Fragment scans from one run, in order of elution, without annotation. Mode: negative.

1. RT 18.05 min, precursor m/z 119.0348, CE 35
S, >25% at m/z 59.0135.

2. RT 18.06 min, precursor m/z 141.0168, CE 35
S, >25% at m/z 59.0135.

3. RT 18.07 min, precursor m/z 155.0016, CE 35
S, >25% at m/z 59.0135.

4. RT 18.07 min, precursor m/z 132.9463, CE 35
S, >25% at m/z 59.0135.
M, 5-25% at m/z 61.1993, 56.5066, 79.6794, 57.0502, 122.6862, 53.7072, 56.5715, 51.1506, 75.0004, 68.5239.

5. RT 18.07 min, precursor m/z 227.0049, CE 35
S, >25% at m/z 59.0135.
M, 5-25% at m/z 166.9830, 148.9725.
W, <5% at m/z 80.0225.

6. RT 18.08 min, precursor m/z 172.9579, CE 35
S, >25% at m/z 154.9467, 149.9977, 150.0101, 50.9819, 150.0040.

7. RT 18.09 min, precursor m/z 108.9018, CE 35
S, >25% at m/z 77.9993, 86.8048, 81.6779, 69.2063, 76.5683, 63.1641, 65.4841, 66.6665, 54.0882, 67.2665, 55.2605.

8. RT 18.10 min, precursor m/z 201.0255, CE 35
S, >25% at m/z 59.0135.
M, 5-25% at m/z 97.1053, 161.9118, 61.0575.

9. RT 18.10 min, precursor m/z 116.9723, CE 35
S, >25% at m/z 59.0134, 73.0291, 57.9696, 68.0825.

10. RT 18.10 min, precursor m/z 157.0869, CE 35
S, >25% at m/z 59.0135.

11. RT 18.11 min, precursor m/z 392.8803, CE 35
S, >25% at m/z 59.0133, 358.3737, 157.8049, 379.9122, 90.0933.
M, 5-25% at m/z 263.9863.

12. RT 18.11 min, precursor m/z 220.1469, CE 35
S, >25% at m/z 220.1464, 205.1223, 149.9982, 80.0362, 148.0521.
M, 5-25% at m/z 59.0135, 110.0272, 149.9794.

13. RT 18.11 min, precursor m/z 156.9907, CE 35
S, >25% at m/z 59.0135.

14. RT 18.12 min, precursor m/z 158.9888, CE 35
S, >25% at m/z 59.0135.
W, <5% at m/z 61.0175, 60.0167, 60.9925.

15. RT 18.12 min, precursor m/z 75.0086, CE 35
S, >25% at m/z 75.0084, 62.2218, 63.9987, 73.3369, 73.1815, 63.0685, 55.8987, 68.4603.

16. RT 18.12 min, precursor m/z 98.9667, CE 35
S, >25% at m/z 60.9926, 59.0133.
M, 5-25% at m/z 63.0603, 74.0469.

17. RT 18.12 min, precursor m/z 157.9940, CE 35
S, >25% at m/z 59.0135, 60.0169.
W, <5% at m/z 107.8606, 106.9493.

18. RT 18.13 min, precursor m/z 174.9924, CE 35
S, >25% at m/z 59.0135.
M, 5-25% at m/z 97.4300, 152.2858, 53.2966, 55.5703, 75.8840, 53.3192, 51.8132, 62.9400.

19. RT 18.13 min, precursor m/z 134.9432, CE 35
S, >25% at m/z 59.0134, 99.9252, 98.9495, 96.1108, 104.8939, 126.1625.

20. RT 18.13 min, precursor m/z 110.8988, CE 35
S, >25% at m/z 62.1855, 80.0205, 93.1582, 99.9855.

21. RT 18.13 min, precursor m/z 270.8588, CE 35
S, >25% at m/z 59.0134, 219.0912, 102.8549, 206.9653, 221.1121, 152.9455, 100.0962, 86.8751, 64.9260, 166.0532, 132.8786, 67.9924.

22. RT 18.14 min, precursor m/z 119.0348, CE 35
S, >25% at m/z 59.0135.

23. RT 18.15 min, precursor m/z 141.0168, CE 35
S, >25% at m/z 59.0135.

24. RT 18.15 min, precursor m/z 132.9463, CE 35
S, >25% at m/z 59.0136.
M, 5-25% at m/z 65.1822, 105.6038, 106.5082.

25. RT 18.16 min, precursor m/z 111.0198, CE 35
S, >25% at m/z 111.0193, 57.9917, 79.0524, 57.9618.

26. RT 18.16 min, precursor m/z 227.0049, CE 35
S, >25% at m/z 59.0135.
M, 5-25% at m/z 166.9832, 148.9727.

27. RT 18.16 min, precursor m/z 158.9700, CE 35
S, >25% at m/z 59.0135.
M, 5-25% at m/z 61.0176.
W, <5% at m/z 60.0166.

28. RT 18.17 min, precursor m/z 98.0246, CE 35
S, >25% at m/z 90.9179, 65.1688, 62.7347.

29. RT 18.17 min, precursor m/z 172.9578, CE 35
S, >25% at m/z 154.9467, 150.0011, 149.9761, 149.9823, 105.1128, 140.1341, 88.0760, 145.0381.

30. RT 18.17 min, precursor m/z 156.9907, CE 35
S, >25% at m/z 59.0135.

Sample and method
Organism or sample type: Vibrio cholerae
Mass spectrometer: Thermo Fusion Orbitrap
Strain: N16961 background
Method: hilic neg
Material: bacterial cells
Sample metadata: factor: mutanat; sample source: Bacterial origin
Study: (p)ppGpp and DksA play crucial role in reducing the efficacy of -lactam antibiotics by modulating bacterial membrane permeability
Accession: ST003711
